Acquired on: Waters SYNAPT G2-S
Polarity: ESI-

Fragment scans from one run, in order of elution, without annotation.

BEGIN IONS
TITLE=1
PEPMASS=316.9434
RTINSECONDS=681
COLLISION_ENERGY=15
112.9862 100
99.9261 71
227.9878 44
201.0127 39
181.0616 38
167.0312 34
265.1130 26
END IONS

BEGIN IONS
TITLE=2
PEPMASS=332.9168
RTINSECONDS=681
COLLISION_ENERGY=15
112.9834 100
265.1414 95
248.0775 87
169.0444 76
200.1056 63
179.0338 61
141.9366 50
113.9893 39
146.0463 39
131.0238 37
END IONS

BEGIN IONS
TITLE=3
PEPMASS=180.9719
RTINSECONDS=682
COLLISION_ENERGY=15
159.3621 100
END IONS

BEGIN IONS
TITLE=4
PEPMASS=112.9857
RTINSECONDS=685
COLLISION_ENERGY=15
97.8589 100
100.0847 37
101.1078 33
103.0914 30
73.9452 24
END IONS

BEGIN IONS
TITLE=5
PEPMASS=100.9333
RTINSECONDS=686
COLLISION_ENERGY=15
99.9218 100
99.9268 65
END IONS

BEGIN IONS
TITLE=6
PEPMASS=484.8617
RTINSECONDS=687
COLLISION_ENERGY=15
112.9863 100
58.0552 29
116.9309 19
283.1070 17
248.1275 13
153.9042 12
341.0914 12
360.0041 10
287.0342 10
140.0098 9
225.8941 9
264.1965 9
114.9910 8
250.9227 8
198.9143 7
END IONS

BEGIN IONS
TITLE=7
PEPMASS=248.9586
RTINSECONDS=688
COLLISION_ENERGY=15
187.8099 100
204.0623 98
58.9364 95
204.0445 85
112.9990 80
198.9758 77
221.8668 77
230.8257 75
221.1510 70
201.9648 67
60.9415 62
112.9803 60
90.0767 57
139.0617 55
196.8838 50
117.0394 48
71.0698 45
188.8473 45
59.0831 43
163.0273 43
204.0986 43
190.0777 40
END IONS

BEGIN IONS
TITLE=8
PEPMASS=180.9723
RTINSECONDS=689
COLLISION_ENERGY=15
109.0187 100
117.8710 53
171.8893 47
124.9429 44
END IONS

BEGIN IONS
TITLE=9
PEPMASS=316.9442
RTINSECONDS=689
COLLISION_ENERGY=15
112.9871 100
112.9819 67
140.9126 67
175.9594 67
96.9592 65
250.0716 63
179.0567 48
246.0632 48
197.8565 44
END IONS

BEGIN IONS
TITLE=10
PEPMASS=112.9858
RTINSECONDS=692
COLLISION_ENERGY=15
99.9252 100
106.0244 74
78.0499 41
89.9153 38
END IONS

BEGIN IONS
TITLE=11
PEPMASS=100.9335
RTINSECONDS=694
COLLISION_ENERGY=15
90.2217 100
93.1984 33
100.9335 33
100.9302 28
END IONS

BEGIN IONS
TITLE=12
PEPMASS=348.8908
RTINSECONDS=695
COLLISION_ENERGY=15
108.0213 100
112.9837 61
317.1833 61
126.0828 41
216.0745 37
96.9591 34
128.0099 32
104.0221 31
END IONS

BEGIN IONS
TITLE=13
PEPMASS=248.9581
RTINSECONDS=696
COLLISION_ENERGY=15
233.9627 100
168.0295 93
231.9927 73
225.7626 71
134.9250 63
203.0079 63
66.0876 60
177.8781 56
71.9187 51
77.9161 49
215.1162 44
234.1102 44
113.8970 39
144.0576 39
END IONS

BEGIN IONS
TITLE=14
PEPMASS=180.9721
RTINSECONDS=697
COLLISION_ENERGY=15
88.0206 100
119.0534 88
END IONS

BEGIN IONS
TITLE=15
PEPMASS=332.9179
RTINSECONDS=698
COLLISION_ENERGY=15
112.9827 100
316.9897 74
183.0085 71
101.9292 51
177.0340 51
206.0468 51
265.1383 46
167.0307 35
291.1031 35
END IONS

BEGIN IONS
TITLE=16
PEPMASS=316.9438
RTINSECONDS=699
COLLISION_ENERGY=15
177.0549 100
207.0302 76
207.9539 76
279.0967 76
112.9836 71
END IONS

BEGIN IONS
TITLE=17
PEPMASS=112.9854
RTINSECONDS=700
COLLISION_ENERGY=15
52.0665 100
99.9285 43
62.9398 32
79.0238 25
END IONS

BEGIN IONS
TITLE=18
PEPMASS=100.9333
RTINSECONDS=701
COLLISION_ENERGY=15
84.9333 100
65.4546 84
END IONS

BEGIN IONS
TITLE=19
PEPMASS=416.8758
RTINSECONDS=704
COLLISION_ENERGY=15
241.1246 100
308.1036 80
349.2014 58
112.9857 43
END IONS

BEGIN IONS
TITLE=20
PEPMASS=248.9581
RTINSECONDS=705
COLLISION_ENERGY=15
53.9382 100
79.0661 58
186.7840 49
56.8904 36
64.9559 34
236.1232 31
113.9637 28
139.8938 28
99.9241 26
66.0911 26
208.0477 25
103.9498 23
216.0167 22
217.9535 22
141.9494 21
161.9068 17
129.0731 17
131.9979 15
145.1131 15
226.0037 15
170.0433 14
END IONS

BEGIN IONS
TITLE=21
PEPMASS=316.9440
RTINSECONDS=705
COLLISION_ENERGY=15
182.0449 100
304.0337 91
178.0462 87
137.0947 58
257.0323 51
113.9431 44
114.9310 42
END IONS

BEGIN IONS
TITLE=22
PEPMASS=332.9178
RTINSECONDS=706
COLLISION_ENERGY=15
112.9868 100
239.0581 34
218.9083 26
267.0840 24
END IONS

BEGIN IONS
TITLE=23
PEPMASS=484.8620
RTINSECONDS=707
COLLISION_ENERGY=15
112.9853 100
180.9759 22
283.1050 20
95.9756 12
173.0712 12
165.9754 11
292.9382 11
215.1669 10
376.2828 9
181.9928 9
372.9911 9
END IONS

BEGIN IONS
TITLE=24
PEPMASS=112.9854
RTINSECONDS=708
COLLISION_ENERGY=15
109.9437 100
84.9949 71
91.9553 34
91.8911 26
END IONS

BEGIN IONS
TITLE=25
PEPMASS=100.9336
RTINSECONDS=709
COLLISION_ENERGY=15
62.2234 100
END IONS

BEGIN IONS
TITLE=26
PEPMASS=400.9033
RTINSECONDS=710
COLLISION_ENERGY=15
278.9800 100
112.9855 92
247.0157 64
180.9744 53
197.0051 47
END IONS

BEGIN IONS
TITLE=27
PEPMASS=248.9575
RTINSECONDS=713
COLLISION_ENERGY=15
92.0602 100
185.8674 93
113.9096 72
143.0693 66
226.7740 54
206.8014 50
245.8553 46
66.9140 43
146.0387 43
205.2218 43
209.8450 35
140.1081 34
183.0690 31
204.1146 31
105.9350 29
82.9350 28
173.9612 22
191.9401 22
194.9682 22
END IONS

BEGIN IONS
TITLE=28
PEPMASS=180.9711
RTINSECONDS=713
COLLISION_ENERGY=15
83.0261 100
159.8837 80
67.3144 48
135.0111 40
END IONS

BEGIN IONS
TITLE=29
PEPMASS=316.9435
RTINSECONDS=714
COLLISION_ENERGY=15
112.9829 100
112.9860 96
215.0143 73
74.9921 41
END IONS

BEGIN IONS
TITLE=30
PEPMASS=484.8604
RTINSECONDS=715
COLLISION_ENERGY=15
180.9764 100
112.9848 96
139.0002 53
281.0681 52
113.9870 51
180.9704 41
318.9761 40
304.0155 34
199.0187 32
100.9324 23
128.9573 22
127.0137 21
229.9786 21
248.9621 19
264.8616 19
END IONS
